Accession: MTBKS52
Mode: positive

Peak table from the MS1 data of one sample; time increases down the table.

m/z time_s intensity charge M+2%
662.673 981 3.9e1 - -
546.503 981 2.4e1 - -
407.335 981 1.8e1 - -
653.696 981 1.8e1 - -
578.573 982 7.1e1 - -
624.639 982 4.3e1 - -
635.619 982 3.6e1 - -
642.611 982 3.2e1 - -
567.572 982 3.2e1 - -
561.515 982 2.5e1 - -
535.504 982 2.4e1 - -
921.699 982 2.4e1 - -
555.576 982 2.3e1 - -
463.327 982 2.1e1 - -
339.351 982 2.0e1 - -
371.277 982 1.8e1 - -
588.548 982 3.6e1 - -
512.521 982 3.3e1 - -
890.687 982 2.8e1 - -
406.336 983 4.9e1 - -
638.662 983 4.3e1 1 -
452.306 983 3.7e1 - -
597.616 983 2.5e1 - -
637.658 983 2.3e1 - -
584.624 983 2.3e1 - -
182.969 983 2.1e1 - -
449.828 983 2.0e1 - -
608.616 983 6.0e1 - -
622.634 983 5.1e1 - -
620.612 983 4.9e1 - -
538.541 983 4.4e1 - -
674.668 983 3.6e1 - -
577.557 983 3.1e1 - -
549.515 983 2.5e1 - -
732.743 983 1.6e1 - -
562.537 984 4.1e1 - -
644.621 984 3.8e1 - -
614.556 984 3.1e1 - -
574.546 984 3.0e1 - -
681.643 984 1.9e1 - -
853.574 984 3.6e1 - -
619.603 984 3.2e1 - -
583.587 984 2.7e1 - -
627.561 984 1.8e1 - -
542.569 984 1.6e1 - -
594.602 985 7.2e1 - -
580.589 985 6.5e1 - -
650.664 985 4.3e1 - -
496.487 985 2.9e1 - -
643.598 985 2.9e1 - -
549.522 985 2.8e1 - -
217.110 985 2.2e1 - -
550.539 985 4.6e1 - -
664.681 985 3.6e1 - -
609.626 985 3.3e1 - -
702.689 985 2.6e1 - -
136.024 985 2.2e1 - -
523.504 985 1.7e1 - -
663.465 985 1.7e1 - -
570.463 985 1.6e1 - -
520.490 986 2.8e1 - -
615.563 986 2.6e1 - -
617.590 986 2.5e1 - -
581.593 986 3.5e1 - -
802.630 986 3.1e1 1 -
587.546 986 2.3e1 - -
700.690 986 1.9e1 - -
810.544 986 1.5e1 - -
590.569 987 5.3e1 - -
809.556 987 4.2e1 - -
790.620 987 3.9e1 - -
593.586 987 3.9e1 - -
595.600 987 3.7e1 - -
607.600 987 3.4e1 - -
565.551 987 3.2e1 - -
658.632 987 3.1e1 - -
674.659 987 3.0e1 - -
690.698 987 2.7e1 - -
484.486 987 2.0e1 - -
706.715 987 2.0e1 - -
578.567 987 5.6e1 - -
616.573 987 4.1e1 - -
579.565 987 3.8e1 - -
660.654 987 3.4e1 - -
567.562 987 2.5e1 - -
586.546 987 2.3e1 - -
498.498 987 1.9e1 - -
662.656 988 4.1e1 1 -
526.535 988 4.1e1 - -
623.630 988 3.0e1 - -
597.502 988 1.7e1 - -
339.347 988 1.6e1 - -
611.648 988 1.6e1 - -
648.643 988 5.5e1 1 -
604.581 988 5.1e1 - -
660.644 988 4.6e1 - -
676.664 988 4.3e1 - -
588.558 988 4.0e1 - -
551.536 988 2.8e1 - -
670.635 988 2.4e1 - -
